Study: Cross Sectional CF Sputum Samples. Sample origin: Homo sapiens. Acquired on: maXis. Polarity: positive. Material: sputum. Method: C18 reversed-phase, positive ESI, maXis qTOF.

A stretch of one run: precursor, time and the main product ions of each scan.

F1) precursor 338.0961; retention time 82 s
89.9250 11
98.0286 12
102.0554 7
103.0167 6
109.0332 6
110.0383 9
113.0268 7
120.0490 100
121.0536 8
129.0831 7
134.9243 6
141.1095 11
144.0607 7
147.0159 7
150.9816 8
153.0753 8
162.0366 7
166.0653 6
172.1176 8
177.0750 6
181.1167 6
191.1082 6
205.0779 8
208.0984 9
218.0374 7
218.9514 6
227.0863 6
237.1083 7
241.1264 6
243.1465 9
257.1025 8
260.0500 7
274.1930 7
275.1155 8
289.1057 8
297.1383 8

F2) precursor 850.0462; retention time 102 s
147.0834 9
205.0665 13
214.0573 8
227.0695 10
229.1041 11
231.1550 9
245.0319 9
246.0662 9
249.0441 14
267.0926 9
296.9944 10
315.0879 9
355.4047 9
378.0657 9
389.1428 9
391.0432 9
476.1749 10
487.1475 9
506.3985 9
512.1544 9
512.2173 9
540.1592 9
572.7899 8
594.0847 8
596.1603 11
618.2420 9
646.2471 9
655.2330 9
667.1944 10
711.2836 10
729.2573 9
730.2186 9
764.6786 11
780.2147 8
807.9971 100
809.0070 19

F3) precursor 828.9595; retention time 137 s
112.0169 15
130.9785 17
186.0652 16
249.1036 15
354.2137 15
380.1285 15
387.1412 15
400.2086 24
419.2069 22
424.2133 17
468.0454 21
473.2163 15
484.2643 15
494.1751 17
509.2429 21
526.3049 15
528.2450 15
530.2802 17
562.2618 16
567.2980 16
570.2089 14
643.3995 16
652.8431 17
704.6503 14
727.3523 16
728.3391 14
736.8404 15
808.9523 15
825.3817 24
825.4312 16
826.3683 26
827.1534 19
827.3329 18
827.3796 20
827.4222 29
828.9648 100

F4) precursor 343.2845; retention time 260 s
84.0059 6
84.0442 4
94.9765 4
95.0492 5
98.0237 5
104.9993 4
109.0415 4
109.0677 4
110.0384 3
113.0379 3
121.0300 4
121.0650 4
122.9980 4
123.0840 4
127.0444 4
138.0743 4
139.0152 5
149.0747 3
163.0582 5
164.0855 3
168.0518 4
183.1520 22
195.1032 5
197.0800 5
212.1186 4
219.1103 4
226.1149 6
231.0371 4
232.1444 5
240.2132 100
241.2188 11
242.2197 4
245.0910 4
251.0624 4
261.1669 4
284.2853 4

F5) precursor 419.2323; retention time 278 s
107.0140 11
118.0364 15
137.0717 11
139.0597 11
144.0392 11
147.0882 13
168.1497 12
176.0393 10
187.0865 14
197.1190 8
199.0386 10
215.0241 17
219.1632 13
221.1604 12
225.1550 7
228.0970 8
242.1678 10
248.1413 7
269.1532 10
274.0843 8
276.9123 9
284.8118 7
288.2713 14
288.9197 12
299.1945 10
315.1337 14
344.2316 10
345.1322 12
357.2247 9
360.1577 13
371.1934 8
381.2691 6
413.8084 6
419.2305 100

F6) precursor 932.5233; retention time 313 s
107.0510 3
117.1544 2
133.0805 2
146.9533 5
173.0631 2
184.0480 5
187.0837 2
214.0921 2
228.1219 3
311.1863 2
316.2074 2
337.2591 3
344.8514 2
373.2261 2
404.0717 2
429.2440 3
436.2661 3
437.2715 4
442.3359 3
459.2361 13
460.2405 6
461.2566 3
496.3287 4
496.3676 3
497.3419 4
517.8248 3
518.1823 3
518.3159 100
518.3987 2
519.3208 31
520.3160 7
553.3647 2
611.3263 2
668.2787 2
690.8874 2
854.4579 3

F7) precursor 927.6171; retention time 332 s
92.9984 5
99.0207 4
104.0722 5
147.0930 5
168.0348 5
172.9664 5
184.0511 5
194.9671 4
196.8065 5
198.0272 5
233.1199 5
243.2797 5
275.7225 4
292.2892 5
310.2942 13
337.2592 7
338.2686 6
345.3316 4
438.3073 5
446.2932 8
447.3118 4
453.2534 4
464.3068 100
465.3064 27
465.3828 4
466.3167 13
467.3233 10
468.3188 6
504.3560 5
506.3446 5
532.3271 4
544.3506 9
545.3314 6
721.5044 4
869.6143 5
922.9968 9

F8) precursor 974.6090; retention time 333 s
104.0708 8
146.9507 5
173.0033 4
216.0647 5
292.2827 6
310.2999 6
311.2968 8
353.3086 4
370.1864 4
390.2569 8
421.2626 5
441.1166 4
446.2956 11
448.3297 5
452.2928 4
464.3067 100
464.4052 5
465.3094 19
466.3172 13
468.3291 4
486.3001 8
487.2841 5
506.3385 5
508.3696 79
509.2687 4
509.3725 30
509.4416 6
510.3463 21
510.3951 6
511.3540 5
522.3551 6
530.3432 4
533.2734 5
544.3287 5
555.2599 5
958.4463 5

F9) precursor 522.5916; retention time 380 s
57.9420 2
86.0580 3
95.0471 2
104.0712 2
104.0945 2
106.0575 2
107.0531 2
133.0576 2
140.0416 4
143.0958 2
153.0482 2
172.1619 2
179.1553 2
184.0494 13
240.0809 2
247.2214 2
256.2488 2
266.2645 2
270.2968 5
271.3004 3
287.7011 2
306.2646 2
322.1816 2
322.2209 3
326.2696 2
339.2827 2
356.8115 2
407.7887 2
419.2777 2
432.7688 2
433.4266 2
494.0163 2
519.2845 2
520.1709 2
520.4177 3
522.5922 100

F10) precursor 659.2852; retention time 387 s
104.0702 14
119.0540 12
123.0873 12
133.0507 12
152.0563 13
173.1181 11
177.0961 11
181.0283 13
184.0512 25
194.9807 10
207.0443 11
263.1078 15
276.2576 15
280.2504 14
280.9664 11
283.2571 15
299.2607 13
301.1302 12
303.1656 15
313.2640 12
341.2715 13
376.7293 13
379.2714 11
439.2006 12
459.3173 14
460.4214 13
476.3960 11
479.5862 12
489.3461 11
490.3618 12
509.1713 11
607.3896 20
632.7742 14
657.4190 13
657.4890 11
659.2840 100

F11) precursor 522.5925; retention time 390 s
85.0648 1
97.0636 1
98.9469 1
99.0802 2
124.9681 1
147.0981 1
154.9852 2
184.0515 5
185.0524 1
244.2424 1
259.2591 1
262.7311 1
270.2631 2
270.2988 1
270.3271 2
271.3052 1
289.1805 1
326.2881 1
348.3529 13
348.3970 2
349.3557 7
350.3603 1
366.3641 4
367.3667 3
368.3727 1
380.2610 1
446.3372 1
447.3289 1
449.5373 1
482.1241 1
506.5284 1
513.0192 1
517.8665 1
520.3691 2
520.5781 5
522.5932 100

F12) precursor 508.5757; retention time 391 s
84.9904 3
116.0424 2
125.0687 2
128.0393 2
128.9544 3
136.9134 2
144.0632 2
147.0908 3
195.0838 3
196.1908 3
208.1302 2
210.0391 3
216.9528 3
242.2330 2
254.2576 3
255.2698 2
256.2491 5
269.2122 3
270.2978 4
271.2483 2
271.3114 3
287.1554 2
289.1567 3
354.3602 2
355.3526 2
385.3484 2
408.3755 2
427.3252 3
449.6805 2
462.7583 2
469.0058 2
501.3298 2
504.7809 3
504.9819 2
506.1664 2
508.5758 100

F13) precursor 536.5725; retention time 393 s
81.9966 5
83.0100 6
113.0331 6
155.0522 5
171.0655 5
186.8555 5
186.9071 4
189.8707 5
206.2013 6
224.0348 4
251.0373 5
266.2745 5
271.3048 5
281.2773 11
281.7536 5
282.2640 66
282.3023 6
283.2696 19
284.2795 24
284.3142 8
284.9931 6
285.9849 5
288.7239 5
297.0698 5
299.0502 5
299.2941 13
300.3030 5
371.3162 5
467.4998 5
490.9856 5
493.4599 5
520.5409 7
534.4436 7
534.5538 7
534.6523 4
536.5718 100

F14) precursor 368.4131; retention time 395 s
78.0033 12
86.0581 6
95.0346 6
109.0789 10
114.0226 7
119.0562 5
123.0907 7
131.0560 5
132.0526 5
133.0462 6
187.1736 7
192.8493 7
199.9232 6
220.0560 5
230.1163 6
238.1135 4
241.0153 4
244.2452 7
252.2546 6
254.2415 3
257.3162 5
265.1661 4
268.0878 7
268.2831 4
270.2568 6
296.2754 5
299.1774 3
302.2007 4
310.0268 7
322.3316 5
323.3818 3
324.3040 8
324.9603 4
328.1721 6
349.3221 4
368.4135 100

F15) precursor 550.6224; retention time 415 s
87.9240 8
97.0262 7
109.9884 8
127.1183 7
161.0359 7
188.0531 7
240.2442 7
256.2425 7
268.2843 8
270.2862 7
278.2737 6
282.2642 8
282.3010 8
285.2985 7
286.2328 7
296.2753 8
298.3342 15
299.0432 8
307.1385 8
342.8867 6
355.2773 8
356.1509 8
375.3510 8
407.6603 7
408.4112 7
458.3720 6
470.7850 7
489.3086 7
489.3481 6
494.5648 6
506.5551 6
534.5527 22
534.6153 9
536.5715 9
548.3400 10
550.6209 100

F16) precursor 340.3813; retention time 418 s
86.0581 10
99.0782 9
109.0666 11
114.0066 12
117.0212 8
124.9668 14
156.1162 11
160.0183 11
170.9096 8
185.0418 12
186.0357 10
187.0704 9
213.1074 12
216.2155 8
242.0753 7
255.1587 8
283.0768 8
296.1347 16
297.1283 8
297.1523 9
297.3237 13
307.2048 9
318.1978 6
322.9140 8
324.1620 11
324.2514 8
338.3312 10
340.3821 100

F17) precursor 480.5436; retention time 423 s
95.0521 9
113.0162 10
113.0627 8
135.0652 8
141.0410 8
141.0953 8
170.9198 7
172.0550 7
212.2142 9
226.2303 8
232.0203 8
240.2496 17
254.2827 6
255.2675 9
257.2970 6
258.2674 6
276.8859 9
282.2969 7
284.2753 6
295.1335 7
299.0370 10
300.0514 7
307.2361 8
311.2794 8
322.3244 8
324.2692 16
354.3673 8
355.0562 6
361.0260 7
368.3455 7
418.6714 9
439.1944 8
464.5157 12
478.3251 7
478.4464 7
480.5440 100

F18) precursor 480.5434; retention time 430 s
97.0695 6
106.0310 6
142.1296 7
142.9105 6
146.0509 8
146.1254 4
184.0479 6
226.1947 4
226.2347 8
228.2478 5
241.1390 6
242.2703 5
244.2424 4
246.1757 7
254.2672 6
256.2524 5
257.2431 6
258.2645 6
262.2286 7
282.2981 5
284.2723 4
311.2676 5
312.3137 7
315.1695 5
325.9721 6
326.3240 5
358.1276 4
419.3313 5
425.2794 6
447.0606 6
461.4337 5
464.5129 5
465.5209 4
476.5313 6
478.4864 4
480.5414 100

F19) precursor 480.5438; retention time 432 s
107.0488 11
127.1161 8
130.1130 13
132.0777 11
136.0885 7
148.0810 8
154.0312 7
177.9570 11
194.0964 9
222.0927 8
222.1301 9
226.2481 11
228.2183 11
229.2094 6
243.1154 6
254.2622 16
256.2393 13
257.1917 11
269.2771 8
270.2175 9
282.2943 9
284.2752 10
297.9955 8
310.3488 11
331.2150 7
338.3187 9
363.1519 7
370.3168 8
390.1002 8
418.8463 9
422.1809 8
425.2623 11
432.3800 7
437.4919 7
464.5096 16
480.5417 100

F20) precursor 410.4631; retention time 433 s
96.9323 3
111.0840 4
121.0301 3
179.0650 4
184.0505 4
184.8579 3
186.1986 5
187.1981 5
212.2172 3
213.0696 4
214.2335 3
223.1103 3
242.2695 3
269.7049 4
270.2787 2
270.3093 4
289.1194 3
321.1514 3
336.3583 4
343.1189 2
352.1369 3
357.1085 3
361.8615 3
366.3453 2
366.3948 2
367.3087 4
378.1123 2
378.3288 2
407.8131 4
408.3312 2
408.8898 3
410.4639 100

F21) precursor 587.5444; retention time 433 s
48.9670 8
104.0716 21
106.0391 12
120.9579 8
146.9557 14
147.0883 11
177.1015 7
184.0478 11
199.9655 11
219.1163 8
241.0864 9
282.2945 7
288.2546 8
312.2783 11
313.2557 8
314.2628 10
317.0249 12
333.1719 12
345.1989 10
355.3150 11
359.2455 7
364.2290 8
411.1440 8
443.3791 8
507.2760 9
512.1547 10
527.3358 62
528.3406 18
529.3519 7
530.3586 8
531.2885 8
536.9256 10
548.6058 11
551.4964 9
584.5920 9
587.5460 100

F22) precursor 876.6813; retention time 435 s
86.0585 7
114.0292 6
115.0507 5
141.1547 5
146.9543 12
184.0502 100
185.0579 6
213.0948 22
214.1035 6
214.2330 10
215.1151 9
216.1062 6
229.1317 6
337.0897 6
485.2637 6
531.2481 6
623.5006 6
677.8570 6
693.6067 6
694.6132 7
695.4616 6
747.4789 10
748.4900 8
756.5444 8
806.5745 12
808.5743 6
808.6226 7
809.5965 6
813.5792 10
816.5884 7
817.6033 7
820.4929 6
873.6358 9
873.6599 6
874.6593 13
876.6758 14

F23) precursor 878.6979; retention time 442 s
45.0568 3
57.0672 3
64.9096 3
86.0600 6
104.0763 3
118.8502 3
142.9865 3
146.9572 6
160.0963 3
183.8968 3
184.0181 3
184.0504 100
185.0532 9
213.0952 4
217.0787 4
267.9911 3
275.0993 3
283.9904 3
305.9647 5
313.2655 3
321.2904 3
577.5180 4
591.4521 3
601.5236 4
603.5261 4
754.5441 10
761.5930 3
764.5720 3
788.5497 4
808.5902 6
809.5853 3
817.6144 4
818.6109 3
874.6632 3
876.6831 8
878.6945 16
